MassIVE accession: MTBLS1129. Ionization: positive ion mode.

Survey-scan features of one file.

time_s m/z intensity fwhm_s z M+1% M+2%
176 572.813 1.7e4 2 2 57 -
176 583.797 1.1e4 3 2 46 -
176 408.739 6.8e3 3 2 43 -
176 591.783 6.4e3 2 2 67 -
176 583.287 5.4e3 3 - - -
176 147.035 4.0e3 54 - - -
176 389.198 1.4e4 3 3 66 -
176 562.287 7.2e3 1 - - -
176 421.970 6.7e3 2 - - -
176 422.219 5.9e3 2 - - -
176 575.308 5.2e3 2 - - -
176 257.975 4.6e3 3 - - -
176 532.620 3.9e3 2 3 100 -
176 156.040 8.4e3 119 - - -
176 583.294 7.4e3 2 - - -
176 661.316 4.6e3 3 2 71 -
177 528.790 7.4e3 2 2 53 -
177 621.835 6.7e3 2 2 81 -
177 167.548 5.1e3 118 - - -
177 465.235 4.1e3 2 3 78 -
177 610.842 2.6e4 2 2 61 -
177 448.209 1.7e4 2 3 74 -
177 514.805 1.5e4 2 2 64 -
177 618.820 1.3e4 3 1 28 -
177 629.812 4.7e3 2 2 71 -
177 309.918 4.4e3 2 - - -
177 433.965 1.5e4 2 2 59 -
177 434.219 1.4e4 2 - - -
177 571.328 1.2e4 3 2 64 -
177 578.619 6.6e3 4 3 60 -
177 671.812 5.0e3 2 - - -
177 425.526 4.1e3 3 3 71 -
177 375.421 3.8e3 1 - - -
178 516.738 6.3e3 2 2 54 -
178 357.479 5.2e3 2 - - -
178 257.979 4.5e3 2 - - -
178 499.897 3.8e3 2 3 96 -
178 441.767 8.8e3 2 - - -
178 588.344 6.0e3 2 3 76 -
178 743.339 3.8e3 3 3 133 -
178 441.507 9.9e3 2 2 39 -
178 177.953 4.9e3 12 - - -
178 607.855 4.5e3 2 - - -
178 606.845 1.9e4 2 2 66 -
178 564.358 9.9e3 1 - - -
178 569.308 6.7e3 3 - - -
178 417.552 3.8e3 3 3 80 -
179 522.205 1.5e4 2 2 46 -
179 503.233 8.0e3 2 2 50 -
179 348.472 6.2e3 2 3 53 -
179 578.627 5.6e3 3 - - -
179 514.220 5.3e3 2 - - -
179 381.845 5.2e3 2 3 69 -
179 705.841 4.4e3 1 - - -
179 515.940 3.6e3 2 3 66 -
179 532.238 3.5e3 2 - - -
179 468.719 1.8e4 2 2 65 -
179 956.886 9.0e3 3 - - -
179 956.738 9.0e3 3 - - -
179 957.026 8.8e3 3 - - -
179 276.126 8.5e3 2 - - -
179 458.594 7.1e3 2 3 74 -
179 956.453 6.2e3 3 - - -
179 957.163 4.8e3 3 - - -
179 837.273 4.7e3 3 - - -
179 837.147 4.5e3 3 2 59 -
179 468.967 2.1e4 2 - - -
179 441.293 1.8e4 2 2 45 -
179 624.615 1.2e4 2 1 23 -
179 917.444 1.0e4 2 2 93 -
179 375.377 7.3e3 2 - - -
179 625.290 7.2e3 3 - - -
179 956.594 6.9e3 3 - - -
179 375.173 6.7e3 3 - - -
179 578.283 6.6e3 5 - - -
179 957.016 5.6e3 4 - - -
179 478.206 5.5e3 2 2 56 -
179 469.468 5.3e3 2 - - -
179 687.378 4.7e3 2 2 60 -
179 304.486 4.5e3 3 3 49 -
179 524.602 3.5e3 2 - - -
179 637.265 3.5e3 2 3 106 -
179 619.299 3.5e3 2 3 95 -
180 236.999 4.9e3 37 - - -
180 665.329 4.3e3 2 - - -
180 478.454 3.9e3 2 - - -
180 654.865 9.3e3 2 2 62 -
180 436.912 8.7e3 2 - - -
180 342.237 6.6e3 4 - - -
180 183.184 6.0e3 2 - - -
180 82.014 6.0e3 118 - - -
180 664.664 4.1e3 3 3 98 -
180 436.756 2.6e4 2 - - -
180 524.253 6.7e3 2 - - -
181 272.933 8.4e3 64 - - -
181 524.779 7.1e3 3 2 65 -
181 237.210 4.5e3 2 - - -
181 316.054 2.1e4 1 - - -
181 198.940 1.8e4 1 - - -
181 231.908 9.1e3 27 - - -
181 273.955 8.6e3 8 - - -
181 101.949 7.6e3 73 - - -
181 216.952 3.4e3 5 - - -
181 167.012 1.6e4 95 - - -
181 541.284 7.8e3 2 - - -
181 257.975 4.7e3 2 - - -
181 617.335 3.6e3 3 2 59 -
182 255.945 1.4e4 13 - - -
182 535.556 5.1e3 2 3 81 -
182 513.800 3.6e3 3 2 64 -
182 613.333 3.4e3 2 - - -
182 472.770 1.7e4 3 2 47 -
182 783.854 9.8e3 2 2 97 -
182 652.358 3.6e3 1 - - -
182 830.418 1.4e4 2 2 86 -
182 566.598 1.2e4 2 3 90 -
182 425.201 1.2e4 2 2 44 -
182 523.289 1.1e4 3 - - -
182 523.035 6.4e3 2 - - -
182 273.951 4.7e3 3 - - -
182 547.947 4.4e3 2 3 141 -
183 930.153 3.5e3 3 - - -
183 665.348 4.9e3 2 - - -
183 930.436 4.1e3 3 - - -
183 588.343 4.0e3 2 2 84 -
183 930.583 3.9e3 3 - - -
183 930.295 3.8e3 3 - - -
183 400.191 7.9e3 2 - - -
183 643.324 5.2e3 3 3 102 -
184 779.894 1.4e4 2 2 86 -
184 532.919 1.0e4 2 3 94 -
184 399.939 9.6e3 2 2 41 -
184 689.112 2.2e4 2 1 17 -
184 689.313 2.1e4 2 - - -
184 689.510 1.8e4 2 - - -
184 861.388 1.7e4 3 - - -
184 861.135 1.4e4 2 2 98 -
184 688.911 1.1e4 2 1 61 -
184 860.882 8.3e3 2 2 158 -
184 524.939 7.3e3 2 3 91 -
184 645.080 4.7e3 2 - - -
184 645.330 4.4e3 2 - - -
184 689.711 1.2e4 2 - - -
184 551.700 4.7e3 2 - - -
184 812.738 3.6e3 2 3 74 -
185 558.274 1.9e4 2 3 94 -
185 505.766 1.1e4 2 2 57 -
185 721.345 8.9e3 2 2 83 -
185 609.809 8.5e3 2 2 57 -
185 836.905 7.3e3 2 2 76 -
185 609.562 7.1e3 2 2 90 -
185 828.921 5.8e3 2 2 89 -
185 493.884 5.5e3 2 3 80 -
185 443.770 4.8e3 2 2 64 -
185 536.585 4.2e3 2 - - -
185 370.666 4.1e3 2 - - -
185 272.196 4.1e3 2 - - -
185 570.922 3.9e3 2 3 109 -
185 552.953 3.8e3 2 3 87 -
185 588.870 3.7e3 2 2 84 -
185 491.587 1.3e4 2 - - -
185 817.933 1.3e4 2 2 97 -
185 627.643 1.0e4 3 3 94 -
185 484.244 7.2e3 2 2 55 -
185 662.811 4.1e3 2 1 34 -
185 569.978 4.0e3 2 - - -
185 556.990 1.8e4 4 3 101 -
185 737.373 1.6e4 2 - - -
185 504.237 9.5e3 2 - - -
185 427.484 5.6e3 2 - - -
185 378.429 5.0e3 2 - - -
185 503.907 4.4e3 2 - - -
185 834.973 3.7e3 3 2 107 -
185 378.679 3.5e3 2 - - -
185 486.286 1.0e4 3 2 55 -
185 541.784 8.6e3 2 2 55 -
185 736.386 6.1e3 3 - - -
185 326.066 4.0e3 2 - - -
186 675.105 2.3e4 2 - - -
186 674.903 2.0e4 2 1 16 -
186 843.627 1.9e4 2 2 59 -
186 675.306 1.8e4 2 - - -
186 698.112 1.6e4 2 - - -
186 843.877 1.4e4 2 - - -
186 872.383 1.1e4 2 2 55 -
186 697.908 1.1e4 2 1 31 -
186 698.307 1.1e4 3 - - -
186 675.503 1.1e4 2 - - -
186 674.701 1.1e4 2 1 63 -
186 872.132 1.0e4 2 2 83 -
186 697.706 7.6e3 2 - - -
186 698.510 7.6e3 2 - - -
186 298.040 4.1e3 9 - - -
186 255.942 1.3e4 2 - - -
186 539.298 1.1e4 2 3 86 -
186 843.120 9.2e3 3 - - -
186 442.760 8.2e3 3 2 50 -
186 443.007 7.8e3 2 - - -
186 871.880 4.6e3 2 - - -
186 459.746 3.6e3 2 - - -
186 590.007 3.5e3 2 3 96 -
186 590.819 1.4e4 2 2 66 -
187 726.342 1.9e4 2 2 81 -
187 651.328 1.5e4 3 3 98 -
187 243.206 1.4e4 2 - - -
187 497.210 7.1e3 2 3 76 -
187 598.976 6.2e3 2 3 102 -
187 548.049 4.7e3 2 - - -
187 639.816 4.3e3 2 2 112 -
187 663.972 4.0e3 2 - - -
187 498.481 3.8e3 2 - - -
187 498.231 3.8e3 3 2 71 -
187 451.219 1.8e4 2 - - -
187 326.826 2.5e4 2 3 53 -
187 556.323 2.3e4 2 3 99 -
187 489.732 1.9e4 2 2 60 -
187 940.507 1.3e4 2 1 50 -
187 680.359 1.2e4 2 1 34 -
187 422.550 8.8e3 2 3 59 -
187 470.984 6.5e3 2 - - -
187 481.749 6.4e3 2 1 30 -
187 633.317 5.3e3 2 2 66 -
187 568.971 4.3e3 1 - - -
187 833.971 4.2e3 3 2 65 -
187 614.341 4.1e3 4 - - -
187 427.232 4.0e3 3 - - -
187 426.982 4.0e3 2 - - -
187 712.422 3.9e3 3 - - -
188 935.988 1.4e4 3 - - -
188 936.133 1.1e4 3 - - -
188 936.276 1.0e4 3 - - -
188 675.630 7.7e3 2 3 104 -
188 655.891 7.7e3 2 2 71 -
188 637.873 5.8e3 2 2 82 -
188 737.981 5.3e3 2 3 79 -
188 936.124 1.2e4 3 - - -
188 935.844 9.5e3 3 1 20 -
188 936.418 8.9e3 2 - - -
188 936.561 6.4e3 3 - - -
188 935.696 5.4e3 3 1 66 -
188 257.975 4.4e3 7 - - -
188 692.871 4.6e3 2 1 36 -
189 273.166 1.4e4 3 1 11 -
189 962.862 7.0e3 3 - - -
189 962.569 5.9e3 3 - - -
189 231.904 5.0e3 4 - - -
189 657.689 3.7e3 2 3 133 -
189 789.431 3.5e3 3 - - -
189 789.226 3.5e3 3 - - -
189 717.574 5.6e3 3 - - -
189 962.998 5.1e3 2 - - -
189 724.339 3.9e3 1 2 74 -
189 444.263 3.8e3 2 - - -
189 260.185 7.6e3 2 - - -
189 273.951 4.6e3 3 - - -
189 173.080 3.8e3 3 - - -
190 239.088 2.5e4 3 - - -
190 549.313 1.6e4 2 2 54 -
190 229.139 1.2e4 5 1 15 -
190 217.107 7.2e3 4 - - -
190 379.193 4.3e3 2 3 64 -
190 572.834 1.4e4 2 2 59 -
190 394.196 5.6e3 2 - - -
190 394.872 5.0e3 2 3 75 -
190 918.986 4.4e3 2 - - -
190 919.275 3.5e3 3 - - -
190 204.104 7.6e3 2 - - -
190 919.128 4.3e3 3 - - -
190 594.822 4.1e3 3 2 91 -
190 541.278 6.1e3 2 3 82 -
190 744.362 3.8e3 3 2 70 -
190 610.511 3.5e3 1 - - -
191 569.274 1.4e4 2 3 76 -
191 477.304 2.2e4 2 2 60 -
191 532.795 6.6e3 2 - - -
191 360.854 6.0e3 3 3 58 -
191 540.778 4.2e3 2 - - -
191 543.788 4.9e3 2 2 91 -
191 185.022 4.6e3 3 - - -
191 126.989 4.3e3 68 - - -
192 581.325 7.4e3 2 1 32 -
192 273.951 4.4e3 4 - - -
192 574.313 4.3e3 2 - - -
192 574.061 3.5e3 2 - - -
193 430.242 1.9e4 2 1 25 -
193 503.536 4.9e3 2 2 55 -
193 188.069 4.6e3 5 - - -
193 185.113 3.9e3 6 - - -
193 579.310 3.6e3 2 2 57 -
193 548.793 4.8e3 3 2 61 -
193 177.951 4.6e3 3 - - -
193 503.789 4.5e3 3 2 37 -
193 271.114 4.2e3 2 - - -
193 619.345 6.8e3 2 - - -
193 257.975 4.3e3 7 - - -
193 126.994 3.9e3 4 - - -
194 255.942 1.2e4 5 - - -
194 376.221 4.8e3 3 - - -
194 298.039 3.8e3 2 - - -
194 671.381 3.6e3 3 - - -
194 689.898 1.9e4 2 2 79 -
194 560.970 1.1e4 2 3 96 -
194 670.889 4.7e3 2 - - -
194 654.386 4.0e3 2 - - -
194 840.948 3.5e3 2 - - -
194 791.422 6.6e3 2 2 54 -
194 791.166 4.4e3 2 2 137 -
194 473.252 3.6e3 2 - - -
195 236.999 4.9e3 8 - - -
195 671.843 1.7e4 2 2 73 -
195 496.622 7.1e3 2 3 74 -
195 511.278 4.4e3 1 3 99 -
195 755.410 4.3e3 2 2 75 -
195 605.856 4.1e3 2 2 75 -
195 460.882 4.0e3 2 3 77 -
195 726.738 3.7e3 2 3 98 -
195 545.557 6.1e3 2 - - -
195 645.600 5.7e3 2 - - -
195 472.018 4.7e3 2 - - -
195 232.169 4.0e3 2 - - -
195 580.307 3.8e3 3 - - -
196 563.808 1.7e4 2 2 67 -
196 652.310 1.4e4 2 2 67 -
196 660.296 1.3e4 2 2 68 -
196 422.557 1.0e4 2 3 74 -
196 339.046 1.0e4 2 - - -
196 450.038 7.0e3 2 - - -
196 215.049 6.6e3 1 - - -
196 663.303 6.3e3 2 2 63 -
196 545.302 5.2e3 2 2 76 -
196 435.206 3.9e3 2 3 90 -
196 440.530 1.1e4 2 3 68 -
196 644.331 8.4e3 2 2 82 -
196 718.029 2.2e4 2 3 106 -
196 548.262 6.9e3 2 2 65 -
196 548.511 6.7e3 2 - - -
196 730.672 5.3e3 2 3 115 -
196 683.352 5.3e3 3 - - -
196 725.356 3.7e3 2 3 84 -
197 255.945 1.2e4 15 - - -
197 218.151 4.9e3 22 - - -
197 273.955 4.4e3 4 - - -
197 553.782 4.1e3 3 2 40 -
197 632.310 3.7e3 2 - - -
197 632.556 3.5e3 2 - - -
197 631.337 6.0e3 2 - - -
197 671.370 5.9e3 2 3 75 -
197 631.090 4.7e3 2 2 99 -
197 256.168 4.6e3 2 - - -
197 177.953 4.4e3 12 - - -
198 203.063 9.3e3 4 - - -
198 315.078 4.2e3 2 - - -
198 184.002 1.3e4 118 - - -
198 443.320 4.8e3 2 - - -
198 550.627 4.3e3 2 3 81 -
198 406.652 3.9e3 2 - - -
198 741.706 1.2e4 2 3 109 -
198 566.270 5.7e3 2 2 39 -
198 736.384 5.3e3 2 2 71 -
198 754.691 4.1e3 2 - - -
199 239.966 7.3e3 22 - - -
199 557.313 4.4e3 2 - - -
199 285.131 2.5e4 2 1 11 -
199 666.855 8.8e3 2 2 83 -
199 575.992 4.1e3 3 3 86 -
199 714.644 2.6e4 2 - - -
199 857.465 2.2e4 4 - - -
199 939.847 1.8e4 4 - - -
199 952.634 1.5e4 5 - - -
199 952.522 1.4e4 4 - - -
199 247.083 1.1e4 3 - - -
199 830.757 9.0e3 3 - - -
199 906.198 7.6e3 2 - - -
199 743.389 4.8e3 3 3 136 -
199 771.154 4.5e3 3 - - -
200 857.571 1.9e4 5 - - -
200 846.271 1.9e4 4 - - -
200 651.133 1.9e4 3 - - -
200 766.781 1.5e4 2 - - -
200 830.593 1.3e4 3 - - -
200 659.828 1.3e4 4 - - -
200 247.086 1.2e4 3 - - -
200 705.557 1.2e4 4 - - -
200 940.181 1.1e4 5 - - -
200 952.855 1.1e4 5 - - -
200 857.768 1.1e4 4 - - -
200 906.012 9.5e3 3 - - -
200 659.986 8.5e3 2 - - -
200 940.293 7.3e3 6 - - -
200 664.742 7.1e3 4 - - -
200 591.643 6.3e3 2 3 92 -
200 996.310 5.6e3 3 - - -
200 987.476 4.0e3 2 2 74 -
200 713.954 3.8e3 4 - - -
200 987.726 3.7e3 1 - - -
200 779.612 2.5e4 4 - - -
200 939.960 1.8e4 4 - - -
200 714.808 1.7e4 2 - - -
200 779.794 1.6e4 4 - - -
200 939.738 1.5e4 4 - - -
